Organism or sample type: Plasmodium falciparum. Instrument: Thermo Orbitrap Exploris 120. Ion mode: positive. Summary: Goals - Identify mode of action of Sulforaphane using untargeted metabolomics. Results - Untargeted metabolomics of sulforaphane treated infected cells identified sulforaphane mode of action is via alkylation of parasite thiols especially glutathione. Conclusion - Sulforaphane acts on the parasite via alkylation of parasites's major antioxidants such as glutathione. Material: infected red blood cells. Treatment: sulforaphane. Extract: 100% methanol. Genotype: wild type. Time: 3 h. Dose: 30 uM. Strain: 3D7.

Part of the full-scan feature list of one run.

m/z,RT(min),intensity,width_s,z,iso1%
845.843,8.14,3.6e5,12,-,-
976.388,8.16,8.2e5,15,1,59
477.175,8.16,7.9e5,9,-,-
734.277,8.16,3.2e5,5,-,-
239.068,8.17,7.0e5,9,-,-
760.646,8.17,6.8e5,13,-,-
453.364,8.17,6.7e5,15,-,-
239.154,8.17,5.7e5,11,-,-
538.163,8.17,3.7e5,19,-,-
239.128,8.19,1.1e6,19,-,-
419.214,8.19,4.3e5,10,-,-
242.114,8.21,1.1e6,24,-,-
102.128,8.21,1.0e6,81,-,-
144.102,8.21,9.8e5,12,-,-
239.076,8.21,9.6e5,16,-,-
337.679,8.21,8.0e5,6,-,-
152.038,8.21,4.3e5,8,-,-
690.289,8.21,3.5e5,38,-,-
625.237,8.21,3.4e5,9,-,-
119.302,8.21,3.1e5,15,-,-
465.274,8.22,1.9e6,25,-,-
477.234,8.22,1.4e6,17,-,-
239.131,8.22,1.4e6,10,-,-
1033.437,8.22,8.3e5,14,-,-
1032.768,8.22,6.8e5,15,-,-
848.397,8.22,3.6e5,7,-,-
780.851,8.24,9.6e5,8,2,71
472.357,8.24,6.2e5,31,-,-
477.254,8.24,5.4e5,8,-,-
573.808,8.24,4.8e5,14,-,-
719.298,8.24,3.4e5,20,-,-
477.187,8.25,2.4e6,21,-,-
760.869,8.25,6.3e5,5,-,-
213.095,8.25,3.4e5,14,-,-
1033.769,8.27,8.0e5,12,-,-
584.439,8.27,7.4e5,9,-,-
477.148,8.27,5.5e5,12,-,-
99.091,8.27,3.5e5,23,-,-
846.398,8.28,1.7e6,14,1,37
237.091,8.28,7.7e5,20,-,-
79.590,8.28,6.9e5,24,-,-
413.790,8.28,5.0e5,75,-,-
627.433,8.28,4.9e5,166,-,-
845.343,8.28,4.6e5,30,-,-
229.182,8.28,4.0e5,20,-,-
79.701,8.28,3.0e5,21,-,-
422.178,8.28,2.5e5,9,-,-
760.312,8.30,7.1e5,6,-,-
242.099,8.30,6.7e5,26,-,-
466.278,8.30,5.4e5,19,-,-
239.120,8.31,2.3e6,5,-,-
203.086,8.31,1.5e6,24,-,-
372.196,8.31,9.6e5,13,-,-
105.934,8.31,5.8e5,20,-,-
957.400,8.31,4.6e5,19,-,-
684.483,8.31,4.2e5,6,-,-
99.092,8.31,3.4e5,19,-,-
239.089,8.33,2.1e6,21,-,-
954.903,8.33,2.0e6,24,2,166
480.213,8.33,1.1e6,23,-,-
239.070,8.33,1.1e6,15,-,-
810.603,8.33,8.7e5,13,-,-
836.353,8.33,8.3e5,12,-,-
285.120,8.33,4.1e5,19,-,-
781.852,8.33,3.7e5,12,-,-
81.977,8.33,3.5e5,23,-,-
239.142,8.34,8.1e5,22,-,-
272.106,8.34,5.2e5,22,-,-
221.096,8.34,4.7e5,15,-,-
309.130,8.34,3.2e5,11,-,-
731.606,8.34,3.1e5,36,-,-
239.135,8.36,1.2e6,8,-,-
342.054,8.36,4.4e5,22,-,-
239.125,8.37,1.9e6,16,-,-
81.045,8.37,1.8e6,38,-,-
481.196,8.37,9.0e5,19,-,-
239.072,8.37,7.7e5,11,-,-
477.240,8.37,7.6e5,21,-,-
292.133,8.37,6.6e5,16,-,-
239.177,8.37,6.0e5,8,-,-
239.063,8.37,5.7e5,25,-,-
760.362,8.37,5.5e5,28,-,-
297.159,8.37,4.4e5,9,-,-
477.160,8.37,4.1e5,14,-,-
239.085,8.39,1.9e6,18,-,-
239.079,8.39,1.0e6,11,-,-
113.107,8.39,8.4e5,36,-,-
239.150,8.39,7.0e5,6,-,-
689.296,8.39,6.8e5,16,-,-
265.067,8.39,6.7e5,13,-,-
76.076,8.39,6.3e5,10,-,-
821.348,8.40,4.6e5,26,2,93
515.225,8.40,4.5e5,10,-,-
716.522,8.40,3.3e5,38,-,-
472.376,8.40,2.6e5,19,-,-
261.145,8.42,2.2e6,17,-,-
760.646,8.42,4.3e5,13,-,-
245.150,8.42,3.2e5,11,-,-
680.013,8.42,3.2e5,13,-,-
212.102,8.42,3.1e5,6,-,-
964.894,8.43,5.3e5,17,2,78
538.119,8.43,4.3e5,15,-,-
977.383,8.43,4.3e5,12,-,-
558.234,8.43,4.1e5,19,-,-
286.160,8.43,3.3e5,7,-,-
212.088,8.45,5.1e5,7,-,-
734.278,8.45,4.8e5,9,-,-
455.217,8.45,3.5e5,14,-,-
469.339,8.45,3.4e5,40,-,-
737.342,8.45,3.2e5,9,-,-
885.409,8.45,2.9e5,5,-,-
343.173,8.45,2.9e5,15,-,-
783.573,8.45,2.3e5,5,-,-
723.219,8.45,2.2e5,9,-,-
975.385,8.46,2.0e6,43,-,-
350.186,8.46,5.3e5,15,-,-
818.367,8.46,4.6e5,8,-,-
348.257,8.46,3.8e5,29,-,-
787.845,8.46,3.4e5,5,-,-
699.256,8.46,3.0e5,9,-,-
412.797,8.46,2.9e5,13,-,-
499.244,8.48,1.2e6,15,1,23
248.149,8.48,1.1e6,12,-,-
239.127,8.48,9.6e5,4,-,-
906.893,8.48,5.8e5,5,-,-
684.683,8.48,4.6e5,8,-,-
240.119,8.48,4.0e5,7,-,-
435.329,8.48,2.7e5,9,-,-
854.275,8.48,2.6e5,15,-,-
511.761,8.49,6.1e5,15,2,46
225.131,8.49,5.1e5,36,-,-
213.094,8.49,4.5e5,5,-,-
500.190,8.49,4.4e5,15,-,-
425.207,8.49,4.4e5,17,-,-
690.289,8.49,4.2e5,5,-,-
400.175,8.49,2.9e5,12,-,-
927.394,8.49,2.8e5,5,-,-
1026.716,8.49,2.7e5,9,-,-
356.185,8.49,2.6e5,8,-,-
340.241,8.49,2.5e5,15,-,-
523.284,8.49,2.4e5,10,-,-
342.169,8.51,2.0e6,20,-,-
327.170,8.51,7.0e5,9,-,-
279.621,8.51,5.9e5,8,-,-
948.373,8.51,5.6e5,7,-,-
231.134,8.51,3.7e5,32,-,-
145.134,8.51,3.6e5,10,-,-
360.180,8.51,2.6e5,9,-,-
622.287,8.52,1.6e6,9,1,40
144.982,8.52,1.5e6,39,-,-
230.248,8.52,1.1e6,40,-,-
222.112,8.52,8.1e5,33,-,-
212.088,8.52,6.7e5,5,-,-
463.219,8.52,5.8e5,14,-,-
327.206,8.52,5.3e5,10,-,-
162.076,8.52,5.2e5,14,-,-
237.196,8.52,2.9e5,16,-,-
566.428,8.52,2.7e5,15,-,-
507.187,8.52,2.6e5,10,-,-
389.812,8.52,2.6e5,27,-,-
710.275,8.54,7.6e5,9,1,28
522.782,8.54,4.8e5,13,-,-
501.114,8.54,4.1e5,11,-,-
331.254,8.54,3.8e5,31,-,-
701.318,8.54,2.8e5,8,-,-
348.170,8.54,2.3e5,12,-,-
261.088,8.55,2.3e6,15,1,8
277.062,8.55,8.1e5,15,-,-
556.265,8.55,6.9e5,8,1,24
340.273,8.55,5.7e5,13,-,-
269.088,8.55,4.5e5,12,-,-
536.250,8.55,3.5e5,12,-,-
607.343,8.55,2.9e5,9,-,-
385.191,8.57,1.4e6,15,1,14
340.246,8.57,6.0e5,16,-,-
131.118,8.57,5.1e5,68,-,-
227.168,8.57,3.9e5,28,-,-
280.139,8.57,3.8e5,14,-,-
342.265,8.57,2.3e5,10,-,-
472.176,8.58,6.3e5,13,-,-
785.589,8.58,4.5e5,34,-,-
645.366,8.58,4.2e5,12,-,-
99.055,8.58,2.6e5,21,-,-
801.685,8.58,2.6e5,30,-,-
720.554,8.58,2.4e5,18,-,-
760.424,8.60,4.9e5,10,-,-
733.557,8.60,3.9e5,39,-,-
398.325,8.60,2.4e5,11,-,-
87.625,8.60,2.3e5,40,-,-
118.089,8.62,4.8e5,12,-,-
817.707,8.62,4.1e5,38,-,-
499.135,8.62,3.4e5,8,-,-
412.183,8.62,3.3e5,15,-,-
760.758,8.62,3.1e5,26,-,-
168.069,8.62,3.0e5,5,-,-
644.362,8.63,1.6e6,12,-,-
759.573,8.63,1.0e6,35,-,-
788.671,8.63,5.5e5,34,-,-
684.482,8.63,4.7e5,17,-,-
595.276,8.63,4.0e5,9,-,-
756.554,8.63,3.9e5,17,-,-
786.164,8.63,3.5e5,15,-,-
783.573,8.63,3.1e5,33,-,-
276.119,8.63,2.5e5,9,-,-
120.090,8.63,2.3e5,10,-,-
760.311,8.63,2.3e5,17,-,-
679.463,8.63,2.2e5,13,-,-
787.605,8.65,1.2e6,30,-,-
298.151,8.65,9.8e5,13,-,-
84.510,8.65,6.2e5,34,-,-
309.130,8.65,5.0e5,14,-,-
704.579,8.65,4.5e5,16,-,-
529.254,8.65,4.1e5,9,-,-
811.669,8.65,3.9e5,18,1,63
736.576,8.65,3.6e5,44,-,-
811.606,8.65,3.1e5,25,1,59
370.234,8.65,2.5e5,16,-,-
504.328,8.65,2.4e5,14,-,-
84.622,8.65,2.4e5,31,-,-
229.182,8.65,2.4e5,9,-,-
318.166,8.66,1.5e6,15,1,18
166.089,8.66,1.1e6,26,-,-
747.271,8.66,1.0e6,15,1,53
212.100,8.66,7.6e5,6,-,-
343.190,8.66,5.3e5,15,-,-
190.107,8.66,3.8e5,32,-,-
175.119,8.66,2.3e5,19,-,-
212.088,8.68,8.0e5,11,-,-
213.095,8.68,6.3e5,25,-,-
276.101,8.68,3.1e5,16,-,-
173.128,8.68,2.6e5,23,-,-
398.204,8.68,2.6e5,14,-,-
259.165,8.68,2.5e5,32,-,-
740.522,8.68,2.4e5,11,-,-
524.395,8.68,2.2e5,8,-,-
263.608,8.69,1.0e6,12,2,25
514.313,8.69,5.2e5,11,-,-
212.104,8.69,4.7e5,18,-,-
439.183,8.69,4.3e5,16,-,-
161.092,8.69,3.5e5,18,-,-
748.585,8.69,3.3e5,28,1,62
706.539,8.69,2.7e5,18,-,-
768.554,8.69,2.6e5,49,-,-
214.099,8.71,7.3e5,32,1,17
247.129,8.71,5.6e5,23,-,-
790.560,8.71,5.4e5,95,-,-
775.605,8.71,4.3e5,32,-,-
207.124,8.71,3.3e5,39,-,-
179.035,8.71,3.1e5,5,-,-
340.273,8.72,5.6e5,23,-,-
785.653,8.72,2.5e5,37,-,-
841.716,8.72,2.3e5,35,-,-
227.114,8.74,2.1e6,16,-,-
146.980,8.74,7.8e5,32,-,-
212.102,8.74,7.4e5,27,-,-
260.106,8.74,6.0e5,14,-,-
622.179,8.74,2.6e5,16,-,-
423.183,8.75,1.6e6,22,1,17
370.110,8.75,6.0e5,17,-,-
351.251,8.75,2.4e5,25,-,-
300.278,8.75,2.3e5,8,-,-
250.051,8.77,6.2e5,18,-,-
257.153,8.77,2.6e5,16,-,-
235.093,8.77,2.6e5,10,-,-
199.071,8.77,2.2e5,5,-,-
355.172,8.78,7.2e5,15,-,-
223.093,8.78,4.0e5,24,-,-
139.050,8.78,3.5e5,20,-,-
235.689,8.78,2.9e5,19,-,-
557.785,8.78,2.9e5,12,-,-
234.077,8.80,1.9e6,18,-,-
418.291,8.80,8.1e5,30,-,-
212.089,8.80,6.9e5,17,-,-
445.165,8.80,5.9e5,13,-,-
315.159,8.80,3.5e5,11,-,-
98.060,8.80,2.6e5,37,-,-
827.265,8.80,2.2e5,12,-,-
104.071,8.81,2.3e6,21,-,-
341.764,8.81,1.2e6,41,2,24
212.090,8.81,6.5e5,11,-,-
212.104,8.81,3.9e5,14,-,-
612.557,8.81,2.5e5,26,-,-
184.064,8.83,1.5e6,11,-,-
340.249,8.83,4.4e5,10,-,-
515.225,8.83,4.0e5,14,-,-
428.276,8.83,3.3e5,26,-,-
229.182,8.83,3.2e5,15,-,-
274.158,8.83,2.8e5,14,-,-
793.205,8.83,2.6e5,32,-,-
122.081,8.83,2.2e5,23,-,-
174.112,8.84,1.5e6,12,-,-
227.677,8.84,1.1e6,22,-,-
245.186,8.84,7.2e5,41,-,-
106.086,8.84,5.6e5,35,-,-
70.065,8.84,5.3e5,4,-,-
375.239,8.84,3.5e5,58,-,-
191.103,8.84,2.3e5,16,-,-
731.357,8.84,2.2e5,15,-,-
162.112,8.86,1.6e6,14,1,11
166.089,8.86,1.1e6,11,-,-
765.228,8.86,2.7e5,9,-,-
198.149,8.86,2.6e5,31,-,-
398.196,8.87,1.4e6,12,-,-
133.032,8.87,1.2e6,13,-,-
179.039,8.87,1.1e6,55,-,-
453.364,8.87,9.2e5,165,1,26
276.728,8.87,5.6e5,18,-,-
340.274,8.87,5.6e5,12,-,-
679.550,8.87,4.8e5,17,-,-
152.054,8.87,4.5e5,14,-,-
211.180,8.87,4.3e5,103,-,-
227.183,8.87,4.1e5,14,-,-
355.223,8.87,3.9e5,44,-,-
234.097,8.87,3.4e5,14,-,-
679.463,8.87,2.4e5,7,-,-
187.113,8.89,4.9e5,16,-,-
447.714,8.89,3.0e5,8,-,-
475.873,8.90,2.9e5,28,-,-
523.076,8.92,4.9e5,26,-,-
894.421,8.93,6.5e5,14,1,49
857.379,8.93,3.7e5,10,-,-
334.161,8.95,1.4e6,16,1,19
428.098,8.95,9.5e5,15,1,16
428.206,8.95,9.0e5,32,1,23
70.065,8.95,7.9e5,14,-,-
104.053,8.95,5.1e5,15,-,-
258.116,8.95,3.3e5,9,-,-
206.102,8.95,3.2e5,9,-,-
227.168,8.95,3.1e5,18,-,-
687.201,8.95,2.2e5,32,-,-
138.055,8.97,2.0e6,12,-,-
112.087,8.97,8.9e5,160,-,-
679.473,8.97,5.9e5,173,-,-
760.645,8.97,5.7e5,11,-,-
413.276,8.97,4.7e5,15,-,-
148.097,8.97,4.5e5,15,-,-
188.105,8.97,3.6e5,14,-,-
699.206,8.97,2.9e5,20,-,-
365.207,8.97,2.8e5,50,-,-
679.481,8.97,2.8e5,27,-,-
698.526,8.97,2.8e5,44,-,-
133.133,8.98,6.1e5,33,-,-
905.680,9.01,3.7e5,13,-,-
189.112,9.01,3.6e5,16,-,-
487.088,9.01,2.7e5,9,-,-
487.107,9.03,3.6e5,10,-,-
969.733,9.03,2.8e5,13,-,-
211.064,9.03,2.8e5,15,-,-
477.332,9.03,2.3e5,13,-,-
485.155,9.04,8.5e5,18,1,26
261.145,9.04,7.0e5,21,-,-
358.073,9.04,3.7e5,6,-,-
973.227,9.04,3.7e5,12,-,-
485.182,9.04,3.6e5,12,-,-
485.046,9.04,2.8e5,16,-,-
71.990,9.04,2.8e5,14,-,-
446.224,9.04,2.8e5,13,-,-
205.118,9.06,3.4e5,16,-,-
491.300,9.06,3.2e5,16,-,-
489.111,9.07,2.4e6,16,1,19
243.063,9.07,1.3e6,11,-,-
410.087,9.07,7.5e5,12,-,-
470.096,9.07,4.0e5,12,-,-
119.052,9.07,3.7e5,52,-,-
542.428,9.07,3.6e5,22,-,-
274.103,9.07,3.5e5,17,-,-
507.089,9.07,3.0e5,9,-,-
121.281,9.07,2.8e5,11,-,-
356.077,9.09,2.3e6,16,1,13
180.031,9.09,1.9e6,46,-,-
81.045,9.09,1.6e6,133,-,-
421.121,9.09,4.5e5,17,-,-
179.035,9.09,3.8e5,16,-,-
245.059,9.09,3.5e5,18,-,-
422.087,9.09,3.0e5,15,-,-
440.098,9.09,2.7e5,11,-,-
679.549,9.10,4.7e5,16,-,-
855.474,9.10,3.3e5,9,-,-
187.126,9.10,2.9e5,34,-,-
213.095,9.10,2.8e5,6,-,-
467.108,9.10,2.6e5,20,-,-
437.099,9.10,2.4e5,8,-,-
991.214,9.12,5.0e5,16,-,-
509.097,9.12,4.2e5,26,-,-
243.565,9.12,3.6e5,9,-,-
445.139,9.12,2.7e5,14,-,-
638.572,9.12,2.6e5,39,-,-
720.320,9.13,5.0e5,15,-,-
485.201,9.13,2.5e5,13,-,-
720.553,9.13,2.2e5,20,-,-
206.103,9.15,6.8e5,17,-,-
485.076,9.15,3.9e5,11,-,-
136.079,9.15,3.1e5,16,-,-
855.601,9.15,3.0e5,10,-,-
107.693,9.15,2.3e5,13,-,-
348.773,9.16,7.4e5,42,-,-
810.133,9.16,3.0e5,14,-,-
684.382,9.16,2.5e5,6,-,-
485.169,9.18,3.6e5,17,-,-
227.183,9.19,3.3e5,40,-,-
